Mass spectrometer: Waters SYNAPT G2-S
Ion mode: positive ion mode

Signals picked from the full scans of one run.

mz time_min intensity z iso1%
249.146 10.05 7.2e2 - -
341.198 10.05 6.7e2 - -
165.064 10.05 6.6e2 - -
347.225 10.05 5.2e2 - -
135.075 10.05 5.0e2 - -
286.275 10.05 4.6e2 - -
116.969 10.05 4.3e2 - -
179.061 10.05 3.9e2 - -
147.075 10.05 3.6e2 - -
262.254 10.05 2.9e2 - -
369.233 10.05 2.6e2 - -
149.054 10.09 9.0e2 - -
353.201 10.09 5.2e2 - -
249.149 10.09 4.7e2 - -
88.996 10.09 4.6e2 - -
359.187 10.09 3.6e2 - -
337.240 10.09 3.2e2 - -
507.274 10.09 2.7e2 - -
275.164 10.14 8.9e2 - -
199.167 10.14 8.3e2 - -
138.966 10.14 4.7e2 - -
313.239 10.14 4.6e2 - -
302.271 10.14 3.7e2 - -
479.242 10.14 3.2e2 - -
143.081 10.14 2.9e2 - -
113.054 10.14 2.6e2 - -
371.194 10.17 8.1e2 - -
236.166 10.17 7.1e2 - -
271.263 10.17 3.1e2 - -
269.209 10.17 2.9e2 - -
215.142 10.17 2.7e2 - -
161.128 10.21 6.0e2 - -
279.158 10.21 5.4e2 - -
248.237 10.21 5.2e2 - -
399.175 10.21 4.1e2 - -
295.227 10.21 4.1e2 - -
156.037 10.21 3.9e2 - -
128.057 10.21 3.6e2 - -
187.145 10.21 3.4e2 - -
92.960 10.24 5.4e2 - -
261.148 10.24 5.1e2 - -
167.139 10.24 5.1e2 - -
165.087 10.24 4.0e2 - -
253.181 10.24 4.0e2 - -
117.064 10.24 2.8e2 - -
267.197 10.27 7.9e2 - -
214.914 10.27 3.0e2 - -
217.120 10.30 7.8e2 - -
226.080 10.30 5.2e2 - -
95.967 10.30 4.7e2 - -
352.198 10.30 4.2e2 - -
175.146 10.30 4.2e2 - -
159.076 10.30 3.8e2 - -
337.218 10.30 2.6e2 - -
307.135 10.36 6.1e2 - -
207.065 10.36 3.8e2 - -
229.120 10.36 3.4e2 - -
385.172 10.36 3.3e2 - -
145.950 10.36 3.2e2 - -
257.135 10.36 3.1e2 - -
217.157 10.39 6.9e2 - -
439.219 10.39 6.5e2 - -
359.182 10.39 4.8e2 - -
339.255 10.39 4.6e2 - -
205.119 10.39 4.3e2 - -
415.146 10.39 3.9e2 - -
240.092 10.39 3.5e2 - -
174.146 10.39 3.4e2 - -
285.187 10.39 3.1e2 - -
277.179 10.43 8.8e2 - -
179.103 10.43 7.7e2 - -
289.178 10.43 7.6e2 - -
218.155 10.43 6.9e2 - -
213.886 10.43 5.5e2 - -
263.238 10.43 4.6e2 - -
101.959 10.43 4.1e2 - -
243.885 10.43 3.9e2 - -
171.114 10.46 5.5e2 - -
729.343 10.46 4.6e2 - -
277.144 10.46 4.5e2 - -
183.111 10.46 4.5e2 - -
311.224 10.46 3.8e2 - -
335.189 10.49 6.0e2 - -
245.154 10.49 5.2e2 - -
337.204 10.49 4.9e2 - -
367.213 10.49 4.4e2 - -
83.079 10.49 3.0e2 - -
333.207 10.49 2.9e2 - -
109.963 10.49 2.6e2 - -
667.440 10.52 7.9e2 2 68
313.204 10.52 5.7e2 - -
165.123 10.52 5.0e2 - -
319.193 10.52 4.0e2 - -
343.194 10.52 3.6e2 - -
165.066 10.52 3.6e2 - -
245.075 10.52 3.5e2 - -
111.075 10.52 3.2e2 - -
139.069 10.52 3.1e2 - -
397.226 10.52 3.0e2 - -
359.174 10.58 8.2e2 - -
236.169 10.58 7.8e2 - -
263.202 10.58 4.2e2 - -
259.168 10.58 4.1e2 - -
327.235 10.58 4.1e2 - -
347.226 10.58 3.5e2 - -
134.988 10.58 3.5e2 - -
167.102 10.58 2.8e2 - -
221.148 10.61 9.2e2 - -
181.118 10.61 8.1e2 - -
284.295 10.61 7.2e2 - -
175.143 10.61 6.5e2 - -
549.354 10.61 6.1e2 - -
305.175 10.61 5.3e2 - -
185.150 10.61 5.3e2 - -
323.150 10.61 4.5e2 - -
279.193 10.61 4.2e2 - -
351.162 10.61 3.9e2 - -
233.077 10.61 3.8e2 - -
248.861 10.61 3.8e2 - -
129.065 10.61 3.2e2 - -
327.164 10.61 2.7e2 - -
255.231 10.65 8.9e2 - -
133.096 10.65 7.6e2 - -
229.139 10.65 6.5e2 - -
269.212 10.65 5.5e2 - -
179.137 10.65 5.4e2 - -
313.182 10.65 3.8e2 - -
349.205 10.65 3.7e2 - -
163.107 10.65 3.6e2 - -
101.952 10.65 2.9e2 - -
323.185 10.68 8.4e2 - -
241.883 10.68 8.1e2 - -
205.156 10.68 7.6e2 - -
325.239 10.68 4.9e2 - -
199.109 10.68 4.9e2 - -
233.150 10.68 4.2e2 - -
253.177 10.68 4.1e2 - -
235.205 10.68 3.6e2 - -
93.063 10.68 3.3e2 - -
285.243 10.71 5.4e2 - -
327.255 10.71 5.3e2 - -
139.107 10.71 4.2e2 - -
395.178 10.71 4.0e2 - -
183.135 10.71 3.1e2 - -
77.032 10.71 3.0e2 - -
218.152 10.74 4.8e2 - -
253.123 10.74 4.7e2 - -
295.196 10.74 3.7e2 - -
255.174 10.74 3.1e2 - -
281.210 10.80 7.2e2 - -
329.256 10.80 3.8e2 - -
333.188 10.80 3.3e2 - -
226.984 10.80 3.1e2 - -
128.056 10.80 3.0e2 - -
351.199 10.80 2.9e2 - -
205.121 10.80 2.7e2 - -
411.207 10.80 2.5e2 - -
135.075 10.80 2.4e2 - -
89.500 10.80 2.2e2 - -
95.079 10.83 7.7e2 - -
231.137 10.83 6.3e2 - -
184.002 10.83 5.9e2 - -
309.150 10.83 5.4e2 - -
299.109 10.83 4.3e2 - -
235.132 10.83 4.2e2 - -
225.147 10.83 4.0e2 - -
273.184 10.83 3.8e2 - -
199.145 10.83 3.8e2 - -
261.149 10.83 3.2e2 - -
286.221 10.83 2.8e2 - -
299.165 10.83 2.2e2 - -
355.213 10.87 7.3e2 - -
303.197 10.87 6.4e2 - -
309.207 10.87 6.3e2 - -
201.161 10.87 4.4e2 - -
349.148 10.87 3.7e2 - -
335.185 10.87 3.5e2 - -
199.177 10.87 3.4e2 - -
167.139 10.90 5.8e2 - -
297.244 10.90 5.3e2 - -
311.223 10.90 5.3e2 - -
151.143 10.90 4.7e2 - -
453.221 10.90 4.4e2 - -
187.145 10.90 4.2e2 - -
321.239 10.90 4.0e2 - -
211.073 10.90 3.9e2 - -
398.179 10.90 3.3e2 - -
167.101 10.90 3.3e2 - -
237.091 10.90 2.9e2 - -
337.217 10.90 2.6e2 - -
339.221 10.90 2.3e2 - -
507.236 10.93 9.2e2 - -
121.095 10.93 9.0e2 - -
523.211 10.93 9.0e2 - -
137.091 10.93 6.7e2 - -
107.079 10.93 5.8e2 - -
217.101 10.93 5.0e2 - -
205.192 10.93 4.3e2 - -
195.118 10.93 3.5e2 - -
329.250 10.99 8.2e2 - -
364.082 10.99 4.9e2 - -
184.882 10.99 4.2e2 - -
197.128 10.99 3.1e2 - -
351.223 10.99 2.8e2 - -
257.190 10.99 2.7e2 - -
116.101 11.02 8.4e2 - -
237.145 11.02 6.0e2 - -
299.204 11.02 5.9e2 - -
413.227 11.02 5.2e2 - -
223.203 11.02 3.6e2 - -
323.223 11.05 5.4e2 - -
337.184 11.05 5.1e2 - -
161.128 11.05 4.6e2 - -
165.123 11.05 3.7e2 - -
270.102 11.09 7.3e2 - -
245.153 11.09 7.2e2 - -
323.164 11.09 6.6e2 - -
229.140 11.09 6.6e2 - -
436.357 11.09 5.4e2 - -
307.229 11.09 4.7e2 - -
357.157 11.09 2.9e2 - -
185.149 11.12 8.6e2 - -
267.195 11.12 7.5e2 - -
113.054 11.12 7.0e2 - -
319.192 11.12 5.6e2 - -
239.199 11.12 5.0e2 - -
321.208 11.12 4.3e2 - -
247.166 11.12 3.8e2 - -
325.181 11.12 3.7e2 - -
279.196 11.15 9.1e2 - -
181.119 11.15 9.1e2 - -
223.110 11.15 8.0e2 - -
170.092 11.15 3.6e2 - -
163.108 11.15 2.6e2 - -
187.109 11.21 8.9e2 - -
177.159 11.21 8.2e2 - -
247.168 11.21 7.5e2 - -
270.105 11.21 5.9e2 - -
253.105 11.21 5.9e2 - -
252.091 11.21 4.0e2 - -
181.032 11.21 3.7e2 - -
374.200 11.21 3.6e2 - -
236.055 11.21 3.6e2 - -
347.223 11.21 3.1e2 - -
151.093 11.21 3.0e2 - -
256.300 11.24 8.7e2 - -
367.251 11.24 6.9e2 - -
261.187 11.24 6.0e2 - -
233.152 11.24 5.2e2 - -
179.102 11.24 3.7e2 - -
175.107 11.24 3.3e2 - -
207.063 11.24 3.3e2 - -
209.128 11.24 2.4e2 - -
263.238 11.27 9.0e2 - -
399.170 11.27 6.4e2 - -
245.225 11.27 6.2e2 - -
368.056 11.27 5.8e2 - -
201.124 11.27 5.7e2 - -
195.029 11.27 5.5e2 - -
265.215 11.27 4.1e2 - -
436.354 11.31 6.5e2 - -
236.165 11.31 5.2e2 - -
171.134 11.31 4.7e2 - -
189.125 11.31 4.1e2 - -
323.260 11.31 4.0e2 - -
125.090 11.31 3.9e2 - -
267.138 11.31 3.9e2 - -
297.187 11.31 3.9e2 - -
303.197 11.31 3.4e2 - -
247.240 11.31 3.3e2 - -
91.498 11.31 3.0e2 - -
97.095 11.31 2.9e2 - -
395.229 11.31 2.7e2 - -
312.327 11.31 2.7e2 - -
99.962 11.34 8.6e2 - -
211.108 11.34 8.5e2 - -
339.183 11.34 7.8e2 - -
223.167 11.34 7.2e2 - -
270.316 11.34 6.5e2 - -
181.156 11.34 6.0e2 - -
186.183 11.34 5.8e2 - -
233.077 11.34 4.4e2 - -
199.131 11.37 7.6e2 - -
359.181 11.37 7.1e2 - -
415.142 11.37 6.6e2 - -
221.187 11.37 6.4e2 - -
240.092 11.37 4.7e2 - -
370.319 11.37 4.6e2 - -
167.982 11.37 4.5e2 - -
265.176 11.37 3.9e2 - -
149.077 11.37 3.6e2 - -
179.061 11.37 3.1e2 - -
250.861 11.37 3.1e2 - -
112.961 11.37 2.6e2 - -
428.383 11.43 8.5e2 - -
223.168 11.43 8.5e2 - -
261.184 11.43 6.3e2 - -
329.255 11.43 6.3e2 - -
165.161 11.43 5.2e2 - -
365.211 11.43 4.8e2 - -
180.033 11.43 4.7e2 - -
143.976 11.43 4.6e2 - -
231.135 11.46 3.7e2 - -
343.249 11.46 2.9e2 - -
465.258 11.49 8.5e2 - -
427.288 11.49 7.8e2 - -
289.218 11.49 7.4e2 - -
181.154 11.49 7.1e2 - -
321.207 11.49 6.4e2 - -
197.187 11.49 6.0e2 - -
113.053 11.49 4.2e2 - -
371.233 11.49 3.9e2 - -
111.074 11.49 3.4e2 - -
93.064 11.49 3.0e2 - -
291.195 11.53 8.1e2 - -
291.234 11.53 5.3e2 - -
199.128 11.53 5.1e2 - -
199.145 11.53 4.3e2 - -
311.185 11.53 2.8e2 - -
345.187 11.56 4.6e2 - -
183.110 11.56 4.5e2 - -
207.208 11.56 3.8e2 - -
327.151 11.56 3.5e2 - -
163.094 11.62 6.3e2 - -
375.188 11.62 5.4e2 - -
207.116 11.62 4.5e2 - -
78.993 11.62 4.4e2 - -
177.109 11.62 4.4e2 - -
307.228 11.62 4.3e2 - -
325.147 11.62 4.2e2 - -
345.249 11.62 3.5e2 - -
285.240 11.62 3.4e2 - -
297.243 11.65 6.1e2 - -
248.862 11.65 4.5e2 - -
218.151 11.65 3.6e2 - -
179.103 11.68 7.5e2 - -
213.182 11.68 6.8e2 - -
139.106 11.68 6.5e2 - -
252.093 11.68 5.8e2 - -
134.988 11.68 3.9e2 - -
213.108 11.68 3.5e2 - -
294.215 11.68 3.2e2 - -
325.180 11.68 2.5e2 - -
147.111 11.72 7.9e2 - -
271.171 11.72 7.2e2 - -
193.119 11.72 7.1e2 - -
115.048 11.72 7.0e2 - -
173.128 11.72 7.0e2 - -
123.111 11.72 6.8e2 - -
217.193 11.72 5.7e2 - -
135.075 11.72 5.5e2 - -
83.079 11.72 5.4e2 - -
203.141 11.72 5.0e2 - -
357.243 11.72 3.6e2 - -
281.193 11.72 3.2e2 - -
255.065 11.72 3.1e2 - -
357.306 11.72 2.6e2 - -
319.228 11.75 8.9e2 - -
297.093 11.75 8.2e2 - -
215.141 11.75 8.1e2 - -
205.193 11.75 6.5e2 - -
255.085 11.75 5.0e2 - -
295.202 11.75 4.5e2 - -
312.330 11.75 4.1e2 - -
355.076 11.75 3.1e2 - -
282.281 11.78 8.5e2 - -
435.211 11.78 8.0e2 - -
151.019 11.78 7.8e2 - -
241.069 11.78 5.9e2 - -
240.092 11.78 5.8e2 - -
605.373 11.78 4.7e2 - -
350.258 11.78 3.5e2 - -
275.200 11.84 5.0e2 - -
297.219 11.87 9.3e2 - -
225.183 11.87 8.6e2 - -
439.255 11.87 6.2e2 - -
958.555 11.87 4.2e2 - -
237.075 11.90 8.7e2 - -
445.090 11.90 8.4e2 - -
137.003 11.90 7.7e2 - -
253.107 11.90 7.1e2 - -
155.102 11.90 4.4e2 - -
213.887 11.90 4.1e2 - -
236.054 11.90 3.1e2 - -
781.429 11.94 8.7e2 - -
385.171 11.94 8.7e2 - -
109.095 11.94 8.7e2 - -
978.440 11.94 6.9e2 - -
158.092 11.94 6.8e2 - -
259.169 11.94 5.5e2 - -
271.206 11.94 4.7e2 - -
165.123 11.94 3.9e2 - -
148.082 11.94 3.4e2 - -
313.222 11.97 8.0e2 - -
81.063 11.97 6.6e2 - -
285.186 11.97 5.9e2 - -
251.128 11.97 5.1e2 - -
397.275 11.97 4.0e2 - -
550.456 12.00 5.9e2 - -
257.187 12.00 4.9e2 - -
